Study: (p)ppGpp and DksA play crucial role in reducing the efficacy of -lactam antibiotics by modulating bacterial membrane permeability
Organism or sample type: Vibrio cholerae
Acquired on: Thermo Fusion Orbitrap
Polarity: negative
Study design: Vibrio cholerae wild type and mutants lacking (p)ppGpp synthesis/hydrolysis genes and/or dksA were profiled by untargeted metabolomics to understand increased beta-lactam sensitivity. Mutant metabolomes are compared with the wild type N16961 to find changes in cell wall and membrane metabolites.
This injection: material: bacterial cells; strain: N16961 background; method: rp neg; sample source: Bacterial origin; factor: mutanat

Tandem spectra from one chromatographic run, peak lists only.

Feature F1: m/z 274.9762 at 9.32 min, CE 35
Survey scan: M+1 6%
peak_list = {
    61.988: 650,
    92.995: 1000,
    93.973: 370,
    103.974: 395,
    130.993: 409,
    139.159: 407,
    140.122: 398,
    158.987: 624,
    207.102: 526,
    274.976: 578
}

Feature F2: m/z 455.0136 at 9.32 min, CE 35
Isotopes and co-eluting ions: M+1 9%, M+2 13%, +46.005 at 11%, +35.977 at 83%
peak_list = {
    61.988: 90,
    112.985: 112,
    227.201: 142,
    240.989: 92,
    290.986: 1000,
    304.983: 154,
    310.993: 547,
    330.999: 578,
    351.005: 171,
    354.982: 92
}

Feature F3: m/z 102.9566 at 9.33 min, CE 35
peak_list = {
    52.810: 968,
    56.646: 975,
    61.826: 913,
    62.388: 956,
    62.846: 1000,
    70.158: 995,
    90.555: 922
}

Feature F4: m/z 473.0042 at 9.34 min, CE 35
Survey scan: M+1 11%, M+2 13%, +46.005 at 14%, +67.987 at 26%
peak_list = {
    61.988: 80,
    204.989: 49,
    278.986: 118,
    298.992: 74,
    306.981: 45,
    328.983: 1000,
    348.989: 522,
    352.983: 41,
    368.996: 166,
    389.001: 55
}

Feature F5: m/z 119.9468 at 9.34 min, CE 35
peak_list = {
    51.772: 48,
    53.052: 48,
    53.183: 42,
    55.282: 41,
    61.988: 1000,
    62.265: 42,
    65.753: 47,
    73.473: 43,
    80.567: 39,
    83.691: 46
}

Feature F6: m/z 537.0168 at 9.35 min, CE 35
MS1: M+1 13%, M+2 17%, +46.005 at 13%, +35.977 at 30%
peak_list = {
    61.988: 224,
    112.985: 94,
    129.975: 351,
    302.987: 258,
    322.993: 79,
    352.983: 1000,
    372.989: 628,
    392.995: 377,
    413.002: 312,
    433.010: 90
}

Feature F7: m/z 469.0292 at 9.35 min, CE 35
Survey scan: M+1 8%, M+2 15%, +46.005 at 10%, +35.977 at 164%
peak_list = {
    61.988: 722,
    129.975: 830,
    264.989: 611,
    278.986: 604,
    284.996: 971,
    305.001: 1000,
    325.008: 583,
    344.978: 514,
    345.014: 380,
    364.983: 373
}

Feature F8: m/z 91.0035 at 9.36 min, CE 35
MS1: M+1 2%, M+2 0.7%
peak_list = {
    59.431: 980,
    68.984: 1000,
    78.713: 836,
    80.478: 963
}

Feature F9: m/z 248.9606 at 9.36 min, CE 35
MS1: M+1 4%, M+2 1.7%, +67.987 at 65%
peak_list = {
    92.920: 29,
    112.985: 1000,
    114.949: 20,
    136.909: 55,
    177.092: 117,
    205.087: 55,
    238.927: 22
}

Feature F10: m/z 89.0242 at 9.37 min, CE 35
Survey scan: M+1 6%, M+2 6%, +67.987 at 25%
peak_list = {
    55.943: 177,
    74.046: 183,
    85.954: 190,
    86.107: 191,
    89.024: 1000
}

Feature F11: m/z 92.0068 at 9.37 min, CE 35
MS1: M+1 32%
peak_list = {
    55.430: 879,
    73.620: 795,
    76.277: 961,
    78.316: 1000
}

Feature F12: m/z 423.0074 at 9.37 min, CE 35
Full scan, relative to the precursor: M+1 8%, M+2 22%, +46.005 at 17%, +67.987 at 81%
peak_list = {
    61.988: 164,
    92.995: 138,
    228.989: 75,
    256.984: 110,
    278.986: 1000,
    292.983: 199,
    298.992: 869,
    314.989: 69,
    316.983: 82,
    318.998: 357
}

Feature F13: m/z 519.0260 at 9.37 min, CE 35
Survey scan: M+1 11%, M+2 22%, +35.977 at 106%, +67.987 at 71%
peak_list = {
    61.988: 297,
    266.987: 153,
    305.002: 118,
    314.986: 1000,
    328.984: 365,
    334.992: 884,
    354.998: 689,
    375.006: 417,
    394.976: 140,
    395.012: 259
}

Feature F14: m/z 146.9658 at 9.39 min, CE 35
peak_list = {
    61.988: 1000
}

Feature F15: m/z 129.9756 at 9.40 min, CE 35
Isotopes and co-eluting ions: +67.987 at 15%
peak_list = {
    55.260: 10,
    61.988: 1000
}

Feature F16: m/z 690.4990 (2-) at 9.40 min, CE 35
peak_list = {
    78.959: 28,
    140.011: 37,
    253.217: 982,
    254.220: 1000,
    255.222: 219,
    255.233: 264,
    256.236: 326,
    257.239: 126,
    454.284: 30,
    690.498: 848
}

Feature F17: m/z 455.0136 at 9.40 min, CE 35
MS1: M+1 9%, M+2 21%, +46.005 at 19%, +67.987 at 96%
peak_list = {
    61.988: 197,
    112.985: 135,
    192.989: 127,
    204.989: 103,
    290.986: 1000,
    304.982: 392,
    310.992: 519,
    326.986: 117,
    330.998: 483,
    351.004: 123
}

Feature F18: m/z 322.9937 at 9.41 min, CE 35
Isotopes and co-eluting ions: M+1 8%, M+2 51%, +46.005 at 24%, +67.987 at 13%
peak_list = {
    61.988: 403,
    92.995: 269,
    96.960: 237,
    119.946: 439,
    192.989: 268,
    198.999: 293,
    216.989: 565,
    254.986: 728,
    282.981: 1000,
    302.987: 419
}

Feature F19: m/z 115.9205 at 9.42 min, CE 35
peak_list = {
    51.534: 129,
    53.323: 126,
    55.061: 132,
    65.759: 123,
    67.287: 153,
    76.281: 133,
    88.583: 121,
    95.638: 131,
    99.925: 1000,
    115.920: 976
}

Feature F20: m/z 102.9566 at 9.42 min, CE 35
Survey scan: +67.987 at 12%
peak_list = {
    50.770: 816,
    50.860: 702,
    51.527: 985,
    54.124: 873,
    60.370: 868,
    61.508: 885,
    64.469: 815,
    75.811: 1000,
    82.853: 858,
    92.684: 866
}

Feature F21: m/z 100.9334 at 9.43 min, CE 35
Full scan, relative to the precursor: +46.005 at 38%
peak_list = {
    51.287: 1000,
    55.062: 829,
    60.127: 936,
    68.749: 945,
    70.460: 934,
    75.767: 906,
    76.441: 953,
    79.972: 939,
    80.370: 905,
    96.220: 905
}

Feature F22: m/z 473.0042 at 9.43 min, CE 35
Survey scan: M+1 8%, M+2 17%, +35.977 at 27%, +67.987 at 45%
peak_list = {
    61.988: 58,
    96.969: 99,
    278.986: 149,
    298.992: 64,
    306.981: 62,
    326.986: 75,
    328.982: 1000,
    348.989: 617,
    349.011: 50,
    368.996: 250
}

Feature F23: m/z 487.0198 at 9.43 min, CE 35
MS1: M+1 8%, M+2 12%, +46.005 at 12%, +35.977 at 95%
peak_list = {
    61.988: 191,
    110.975: 119,
    266.986: 245,
    302.986: 898,
    316.983: 308,
    322.992: 1000,
    342.998: 528,
    363.005: 363,
    382.974: 116,
    406.995: 142
}

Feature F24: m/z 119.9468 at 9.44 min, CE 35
peak_list = {
    50.620: 89,
    56.782: 91,
    58.121: 104,
    61.988: 1000,
    78.550: 91,
    97.125: 115,
    98.371: 106
}

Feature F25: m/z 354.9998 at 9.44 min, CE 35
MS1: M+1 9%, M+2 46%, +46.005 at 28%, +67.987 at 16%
peak_list = {
    154.992: 356,
    190.993: 289,
    204.989: 297,
    210.998: 781,
    216.989: 338,
    228.989: 531,
    231.005: 792,
    266.986: 1000,
    294.981: 783,
    314.987: 825
}

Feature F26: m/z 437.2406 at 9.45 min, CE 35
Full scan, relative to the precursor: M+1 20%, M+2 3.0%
peak_list = {
    61.988: 1000,
    266.986: 10
}

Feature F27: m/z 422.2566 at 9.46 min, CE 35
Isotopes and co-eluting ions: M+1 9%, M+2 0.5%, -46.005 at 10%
peak_list = {
    278.986: 45,
    292.983: 18,
    298.992: 30,
    318.998: 14,
    374.245: 138,
    375.248: 419,
    376.251: 1000,
    377.253: 45
}

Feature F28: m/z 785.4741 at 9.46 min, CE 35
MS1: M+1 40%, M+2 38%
peak_list = {
    85.020: 74,
    190.178: 79,
    253.217: 182,
    341.859: 74,
    374.245: 228,
    410.221: 1000,
    505.797: 81,
    506.364: 82,
    639.617: 92,
    707.192: 83
}

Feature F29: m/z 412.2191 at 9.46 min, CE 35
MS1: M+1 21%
peak_list = {
    61.988: 840,
    118.992: 1000,
    168.989: 556,
    216.990: 439,
    248.770: 407,
    266.986: 555,
    268.983: 491,
    352.983: 555,
    365.311: 399,
    374.246: 458
}

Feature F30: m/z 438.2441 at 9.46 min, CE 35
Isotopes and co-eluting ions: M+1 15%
peak_list = {
    61.988: 1000,
    62.985: 13,
    266.986: 21,
    314.988: 11,
    334.994: 11,
    338.987: 11,
    354.980: 18,
    378.979: 14
}
